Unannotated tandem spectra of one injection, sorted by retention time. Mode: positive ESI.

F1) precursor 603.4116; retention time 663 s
strong (>30%): 601.4695 601.5275 603.4054
medium (5-30%): 107.9697 193.0483 216.9175 233.1739 251.1379 320.8648 601.3829

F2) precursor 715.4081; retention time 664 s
strong (>30%): 669.4037 670.4049
medium (5-30%): 200.1319 353.1803 438.3322 654.0212 671.4025 672.3843 712.4709 713.4339

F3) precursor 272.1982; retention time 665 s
strong (>30%): 160.0674 172.0733 175.0589 188.0647
medium (5-30%): 147.0648 159.0663 184.0745 186.0859 270.1814 272.2002

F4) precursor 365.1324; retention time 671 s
strong (>30%): 82.0654 90.9769 121.0919 144.9899 150.0554 166.1604 183.1883 276.8053 325.3251 342.6715

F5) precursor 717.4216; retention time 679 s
strong (>30%): 497.2782
medium (5-30%): 176.0698 213.1756 227.2003 366.0267 477.3411 498.2728 509.4118 579.5396 717.4202

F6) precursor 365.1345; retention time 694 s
strong (>30%): 110.0576 184.2081 184.8874 185.8847 222.1335 229.0424 252.1530 324.3385 363.1975 363.3036

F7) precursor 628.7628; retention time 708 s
strong (>30%): 586.4357
medium (5-30%): 90.9792 270.9775 474.3124 530.3756 531.3789 587.4421 587.5068 620.3890 625.5723

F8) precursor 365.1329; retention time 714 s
strong (>30%): 183.1866 199.1122 205.1632 235.0518 242.2532 272.8311 294.3189 324.3686 350.3278 363.1534

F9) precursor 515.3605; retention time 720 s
strong (>30%): 515.3593
medium (5-30%): 141.1426 176.0646 244.9967 409.3219 415.2433 469.3167 473.2885 483.7457 513.4028

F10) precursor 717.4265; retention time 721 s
strong (>30%): 497.2793
medium (5-30%): 117.0905 342.2182 415.2646 441.2155 443.2183 482.4925 498.2875 545.8732 597.8930

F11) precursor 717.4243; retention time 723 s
strong (>30%): 497.2731 498.2825
medium (5-30%): 159.1432 215.1483 390.3366 430.8146 447.2923 497.2103 714.4565 717.4274

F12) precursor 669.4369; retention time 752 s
strong (>30%): 669.4366
medium (5-30%): 87.0444 151.9759 158.9686 214.9824 226.8833 226.9537 407.1917 421.2385 636.0734

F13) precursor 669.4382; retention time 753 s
strong (>30%): 669.4373
medium (5-30%): 87.0425 135.0014 157.0811 200.9474 232.0537 242.2845 256.1226 583.3899 666.3877

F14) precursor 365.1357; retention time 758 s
strong (>30%): 90.9756 97.0993 162.0475 183.1841 247.0743 286.8184 305.1529 309.1649 363.1730 363.2030

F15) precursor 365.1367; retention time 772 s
strong (>30%): 88.0793 122.8362 148.9364 179.0992 182.0001 183.1865 263.1233 293.9398 363.1682 365.1410

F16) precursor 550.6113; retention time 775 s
strong (>30%): 550.6099
medium (5-30%): 156.0742 186.1197 242.2714 296.1862 311.2869 351.7560 530.3284 547.2857 547.4236

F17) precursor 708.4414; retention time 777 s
strong (>30%): 495.2167 551.2713 607.3288 608.3314 663.3851 664.3855
medium (5-30%): 260.1371 496.2205 497.2307 552.2744

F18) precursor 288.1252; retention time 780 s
strong (>30%): 147.0310 175.0200 186.0077 288.1271
medium (5-30%): 46.9797 133.0196 146.0255 187.0130 188.0255 286.1098

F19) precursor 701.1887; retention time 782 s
strong (>30%): 698.7433 701.1893
medium (5-30%): 150.0870 150.9526 176.0099 293.0936 297.9249 607.1890 698.7027 699.2358

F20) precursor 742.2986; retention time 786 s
strong (>30%): 663.2739
medium (5-30%): 84.0203 115.0414 551.1797 607.2274 608.2263 664.2759 685.2452 686.2532 727.2867

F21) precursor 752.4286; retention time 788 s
strong (>30%): 663.3854 665.3853 685.3678 686.3680
medium (5-30%): 87.0918 185.0991 244.1486 608.3394 664.3949 666.3925

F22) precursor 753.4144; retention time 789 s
strong (>30%): 551.3156 607.3857 664.4446 685.4298 686.4324
medium (5-30%): 90.0931 226.9500 439.2095 703.4301 720.9276

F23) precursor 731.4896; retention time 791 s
strong (>30%): 686.4379 687.4422
medium (5-30%): 685.4368 688.4435
weak (<5%): 226.9539 252.8728 320.8658 591.5224 689.4446

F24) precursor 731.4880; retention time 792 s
strong (>30%): 686.4387 687.4404
medium (5-30%): 226.9505 685.4324 688.4417 689.4362
weak (<5%): 184.0736 200.9481 456.8443 728.4678

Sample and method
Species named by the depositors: Homo sapiens
Mass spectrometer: maXis
Preparation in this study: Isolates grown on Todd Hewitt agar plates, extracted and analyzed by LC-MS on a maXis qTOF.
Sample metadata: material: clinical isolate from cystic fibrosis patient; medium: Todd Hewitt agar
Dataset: CF Strains Todd Hewitt Agar
